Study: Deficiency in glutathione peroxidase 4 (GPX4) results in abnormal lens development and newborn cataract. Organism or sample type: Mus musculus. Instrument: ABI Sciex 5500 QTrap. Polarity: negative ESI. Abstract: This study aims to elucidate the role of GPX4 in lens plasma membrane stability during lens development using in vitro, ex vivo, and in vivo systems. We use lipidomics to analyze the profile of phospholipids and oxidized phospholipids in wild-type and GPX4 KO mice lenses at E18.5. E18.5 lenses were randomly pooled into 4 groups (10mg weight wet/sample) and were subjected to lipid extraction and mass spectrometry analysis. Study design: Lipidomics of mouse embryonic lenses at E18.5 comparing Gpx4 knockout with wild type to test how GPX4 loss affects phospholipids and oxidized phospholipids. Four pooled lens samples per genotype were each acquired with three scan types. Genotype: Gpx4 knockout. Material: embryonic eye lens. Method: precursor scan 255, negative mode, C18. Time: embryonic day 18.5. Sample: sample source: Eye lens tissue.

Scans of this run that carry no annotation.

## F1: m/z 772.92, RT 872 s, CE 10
Product m/z;Rel. Int. %
255.26;10
281.24;66
283.32;50
301.08;19
309.27;100
325.00;22
350.96;21
356.11;9
382.97;11
397.10;17
408.88;15
420.90;9
434.94;18
440.95;11
448.92;13
450.92;9
490.95;25
498.95;13
499.82;11
506.20;16
508.20;38
520.90;22
524.87;11
528.89;22
536.94;13
548.90;33
562.90;15
565.00;12
568.96;10
588.94;34
608.97;32
692.83;14
712.90;28
732.81;17
752.85;14
772.93;54

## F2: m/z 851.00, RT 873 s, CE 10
Product m/z;Rel. Int. %
331.01;32
340.96;71
358.96;35
373.10;29
393.05;29
400.95;71
403.21;32
405.07;32
426.92;32
438.94;61
448.86;58
455.96;35
484.98;48
488.95;39
491.05;29
506.20;32
507.03;26
518.92;32
522.83;42
542.92;29
546.89;29
560.88;58
564.86;26
566.94;32
588.90;26
626.94;29
644.90;39
650.82;52
686.89;39
704.83;39
724.97;45
730.94;100
742.90;87
744.38;32
770.91;71
850.89;45

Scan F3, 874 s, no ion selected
Product m/z;Rel. Int. %
342.64;4
358.68;9
419.52;3
701.44;5
704.87;4
718.65;24
730.72;12
745.97;26
764.54;9
778.91;100
791.04;35
805.86;98
833.17;6

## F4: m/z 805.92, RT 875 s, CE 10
Product m/z;Rel. Int. %
255.23;88
256.20;21
281.25;27
282.21;18
283.22;15
309.28;3
311.21;9
475.85;6
480.23;8
481.29;22
489.34;5
495.91;9
506.27;16
507.27;20
508.28;43
508.62;23
744.46;9
745.42;100
746.40;69
759.53;6

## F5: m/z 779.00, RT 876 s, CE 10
Product m/z;Rel. Int. %
255.21;100
256.23;27
314.97;4
329.03;6
415.01;10
426.87;4
428.88;7
469.93;7
480.23;38
481.30;13
486.90;6
488.88;10
496.90;12
508.86;7
514.90;6
524.85;9
534.93;4
572.82;4
574.99;13
594.89;15
635.05;7
654.98;12
678.87;4
718.46;16
719.41;29
758.90;13

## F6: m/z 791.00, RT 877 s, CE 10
Product m/z;Rel. Int. %
255.24;32
302.95;3
328.96;4
375.42;3
403.23;19
404.20;4
466.32;8
474.25;16
474.95;6
482.92;6
492.25;100
492.95;5
493.25;21
541.02;3
570.85;3
670.99;4
690.90;5
730.44;37
730.80;6
731.43;21
750.90;4
790.90;8

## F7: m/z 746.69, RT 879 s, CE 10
Product m/z;Rel. Int. %
255.25;100
255.73;6
257.15;5
281.24;5
283.25;46
283.71;5
317.99;10
327.05;5
338.98;6
378.92;6
388.98;8
421.05;5
441.02;5
454.89;6
462.86;5
466.93;5
480.29;7
480.94;6
482.93;15
492.93;5
496.80;9
498.99;8
500.88;9
502.90;28
508.28;42
522.96;12
535.03;12
538.87;5
542.88;7
566.92;5
596.85;5
622.92;8
706.88;6
727.06;12
746.45;32
746.89;21

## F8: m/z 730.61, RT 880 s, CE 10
Product m/z;Rel. Int. %
255.22;70
281.26;5
309.17;7
322.09;5
332.91;5
340.96;4
378.86;9
400.91;10
402.88;5
403.18;10
406.95;4
426.91;3
437.04;6
438.95;10
446.83;4
466.26;10
474.27;3
481.08;9
482.98;5
492.27;100
492.96;6
498.95;6
522.97;5
524.91;5
526.85;10
546.91;7
586.85;4
590.94;10
606.93;11
630.94;4
670.98;16
690.95;8
730.43;26
730.85;30

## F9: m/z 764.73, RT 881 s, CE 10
Product m/z;Rel. Int. %
241.24;9
255.23;65
255.59;9
337.00;3
366.95;5
377.20;21
395.25;3
404.89;3
407.00;3
407.23;5
415.06;6
424.94;5
436.90;5
448.21;22
450.95;6
466.27;100
466.86;4
473.05;4
494.24;6
500.88;6
540.95;3
551.00;3
556.87;4
568.88;5
580.87;8
585.10;6
605.00;6
640.93;4
644.95;15
656.90;10
665.03;13
704.43;75
704.93;4
705.30;3
718.45;6
764.91;10

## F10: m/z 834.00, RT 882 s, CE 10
Product m/z;Rel. Int. %
281.24;33
282.24;15
283.27;7
284.22;7
309.30;35
309.54;4
310.27;31
310.61;4
488.15;4
488.80;4
491.31;4
508.27;30
509.24;33
509.93;4
567.95;4
772.53;6
773.47;100
773.99;5
774.45;20
833.81;10

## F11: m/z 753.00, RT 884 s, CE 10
Product m/z;Rel. Int. %
330.90;42
340.95;55
347.02;100
358.97;47
361.00;24
400.98;32
404.80;71
416.95;24
422.92;61
460.96;29
466.88;24
468.84;32
484.89;79
492.89;29
502.81;55
505.01;29
506.90;55
508.91;55
509.14;26
516.94;32
526.94;37
528.92;95
549.03;71
550.90;32
556.95;32
570.97;26
574.90;32
592.92;34
593.10;42
628.90;53
632.90;32
646.95;32
652.86;29
712.85;45
732.83;37
752.93;84

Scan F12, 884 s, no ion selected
Product m/z;Rel. Int. %
322.70;5
340.44;4
703.66;9
718.51;29
730.96;9
745.37;24
764.82;9
769.05;3
778.82;86
791.24;27
806.49;100
833.08;5

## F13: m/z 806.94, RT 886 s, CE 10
Product m/z;Rel. Int. %
255.20;74
255.75;8
256.20;6
283.29;19
474.89;7
480.17;20
507.29;5
508.30;56
509.04;3
534.89;3
542.96;5
557.04;5
572.89;5
582.97;4
746.44;100
747.41;20

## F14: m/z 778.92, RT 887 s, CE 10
Product m/z;Rel. Int. %
255.23;100
255.72;9
256.25;14
409.00;3
444.95;3
462.34;5
473.10;3
475.04;13
476.97;5
480.26;28
574.98;4
718.45;52
719.47;6

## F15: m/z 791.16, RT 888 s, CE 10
Product m/z;Rel. Int. %
255.24;45
256.25;12
303.08;4
317.03;4
331.10;5
359.00;5
383.16;4
403.01;4
403.25;7
404.18;8
450.99;5
454.94;6
467.25;4
474.22;25
475.28;19
484.90;8
486.96;9
492.27;85
493.27;97
494.03;15
506.99;9
544.00;6
550.92;4
562.95;8
564.91;4
584.80;5
606.89;7
610.94;5
626.94;7
650.92;5
666.85;8
690.91;9
730.41;11
731.42;100
771.08;8
790.88;6

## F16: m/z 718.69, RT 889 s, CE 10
Product m/z;Rel. Int. %
255.24;100
255.66;15
336.99;7
344.99;4
388.95;11
397.07;5
416.90;8
429.03;11
435.01;6
446.98;6
450.95;6
456.90;5
460.94;5
466.91;6
472.90;4
480.27;27
480.86;4
492.86;9
494.90;9
512.95;8
514.94;13
532.93;10
534.93;9
535.19;4
550.88;20
572.92;8
578.82;13
598.95;7
618.88;6
620.96;5
638.89;9
658.89;5
678.96;7
698.88;8
718.40;11
718.91;29

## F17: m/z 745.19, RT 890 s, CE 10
Product m/z;Rel. Int. %
255.25;28
256.28;29
281.28;36
282.28;52
303.00;14
309.02;17
314.95;14
361.01;18
363.01;27
373.24;18
378.88;16
392.91;16
414.92;40
420.89;16
425.02;19
441.05;25
447.20;40
450.90;16
452.99;36
482.87;14
498.99;13
500.95;47
515.01;13
518.83;17
520.98;39
540.84;14
564.01;22
604.91;13
620.90;14
624.91;14
644.98;14
665.00;40
684.92;27
704.89;16
705.10;24
744.96;100

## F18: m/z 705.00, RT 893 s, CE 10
Product m/z;Rel. Int. %
163.29;23
309.00;19
364.02;14
366.10;28
376.94;14
389.91;14
408.87;14
430.92;14
435.03;40
437.05;19
438.91;37
439.77;42
440.89;16
458.92;35
462.98;14
465.92;14
470.92;28
496.04;19
496.91;33
498.97;19
500.90;42
504.92;14
510.95;14
511.17;35
521.04;26
524.76;42
538.94;26
540.89;26
560.85;35
585.15;19
605.03;14
624.98;37
644.95;100
684.84;91
687.02;23
704.91;47

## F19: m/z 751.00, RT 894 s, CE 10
Product m/z;Rel. Int. %
227.19;33
303.20;55
305.01;37
331.23;33
356.95;43
365.14;43
379.19;40
388.99;38
404.97;33
411.01;33
425.94;30
439.02;38
440.95;45
454.99;55
456.91;62
476.89;30
479.03;47
498.94;57
525.00;33
526.94;92
532.96;35
546.96;53
566.89;65
570.99;40
586.98;45
606.92;52
610.91;43
624.88;33
626.96;32
631.02;52
650.90;57
670.88;100
691.38;42
710.95;35
730.87;55
750.90;78

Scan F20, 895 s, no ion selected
Product m/z;Rel. Int. %
358.94;4
371.50;4
567.21;5
700.08;6
718.12;18
731.02;8
746.06;30
764.88;6
778.91;95
790.93;18
806.13;100
833.14;7
856.83;4

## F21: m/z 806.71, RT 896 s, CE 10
Product m/z;Rel. Int. %
255.23;54
283.25;11
438.86;3
482.86;5
490.21;5
508.24;32
560.92;7
623.05;5
746.42;100
746.89;9

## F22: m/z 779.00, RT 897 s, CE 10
Product m/z;Rel. Int. %
255.27;100
255.71;11
256.41;20
341.01;28
389.03;22
407.01;23
442.94;5
454.88;6
480.26;26
481.35;6
502.88;3
506.89;6
528.92;3
619.03;3
650.86;12
699.04;8
718.35;26
719.43;57
719.62;6
758.83;3
778.88;12

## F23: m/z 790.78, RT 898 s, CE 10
Product m/z;Rel. Int. %
255.24;29
377.27;7
403.22;29
466.25;8
474.28;31
475.14;4
492.26;100
492.81;5
526.92;4
546.94;5
730.44;74

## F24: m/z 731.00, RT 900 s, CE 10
Product m/z;Rel. Int. %
255.28;61
333.00;14
339.01;20
377.05;31
378.99;17
438.91;17
440.95;18
446.95;23
452.87;14
456.92;14
460.96;15
462.95;18
478.95;37
486.97;27
492.26;26
493.25;19
496.90;14
501.96;22
504.89;19
506.91;18
514.96;21
526.90;22
540.95;30
542.92;22
544.90;26
546.94;27
564.96;20
570.96;15
586.91;18
622.93;31
630.87;35
650.93;44
670.97;28
690.88;45
710.88;63
730.90;100

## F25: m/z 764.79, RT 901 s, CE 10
Product m/z;Rel. Int. %
255.23;49
255.70;5
377.16;12
377.33;12
390.90;9
416.93;5
424.95;5
441.11;8
448.24;19
464.90;5
466.25;100
466.73;4
484.86;4
490.86;5
492.92;10
500.87;5
520.94;7
522.99;5
540.92;6
560.89;4
561.66;4
563.58;4
600.93;5
604.88;4
618.95;7
665.01;5
704.44;80
704.83;9
725.16;14
744.85;5
764.89;14

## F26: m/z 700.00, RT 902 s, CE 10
Product m/z;Rel. Int. %
186.96;4
255.17;28
281.25;100
375.20;10
376.05;3
388.05;8
388.98;6
409.90;11
417.91;5
418.23;13
419.98;13
421.95;3
428.02;4
436.26;26
453.98;13
455.96;6
462.25;7
468.13;5
471.92;13
475.87;4
486.00;7
491.91;5
512.08;3
515.86;5
535.87;4
537.92;19
565.85;8
639.92;7
659.90;14
679.92;13
699.96;58

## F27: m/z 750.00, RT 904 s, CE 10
Product m/z;Rel. Int. %
255.21;31
259.20;22
303.24;21
331.23;60
338.08;22
393.95;17
398.07;18
405.98;29
418.14;21
420.02;24
436.20;22
449.99;18
459.99;22
464.21;37
469.94;21
485.91;34
501.89;17
523.91;23
541.98;21
549.96;22
556.05;17
565.89;20
569.96;37
585.95;30
601.91;18
609.87;21
626.03;31
629.88;37
649.87;43
669.89;25
689.44;22
689.87;56
690.40;51
709.95;52
729.97;50
749.93;100

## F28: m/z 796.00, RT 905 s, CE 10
Product m/z;Rel. Int. %
255.24;65
333.27;35
346.12;44
366.01;26
369.98;25
397.00;22
408.94;39
437.96;35
447.86;28
452.98;21
469.92;28
482.03;22
506.01;33
506.27;21
508.21;54
515.95;29
548.90;26
551.93;34
564.95;28
569.99;51
571.89;29
581.85;27
607.87;24
627.90;21
636.03;38
649.94;58
655.92;58
675.85;21
685.86;21
695.94;36
730.15;25
735.85;38
746.47;25
775.91;71
795.81;100
795.99;71

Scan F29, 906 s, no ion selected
Product m/z;Rel. Int. %
321.80;6
358.90;3
379.33;3
702.22;11
718.51;40
730.93;8
745.88;32
764.57;16
778.90;95
791.02;26
796.92;3
806.38;100
833.20;8

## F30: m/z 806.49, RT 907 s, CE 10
Product m/z;Rel. Int. %
255.21;73
282.29;6
283.26;22
359.22;4
490.28;4
508.29;47
509.00;7
746.43;100
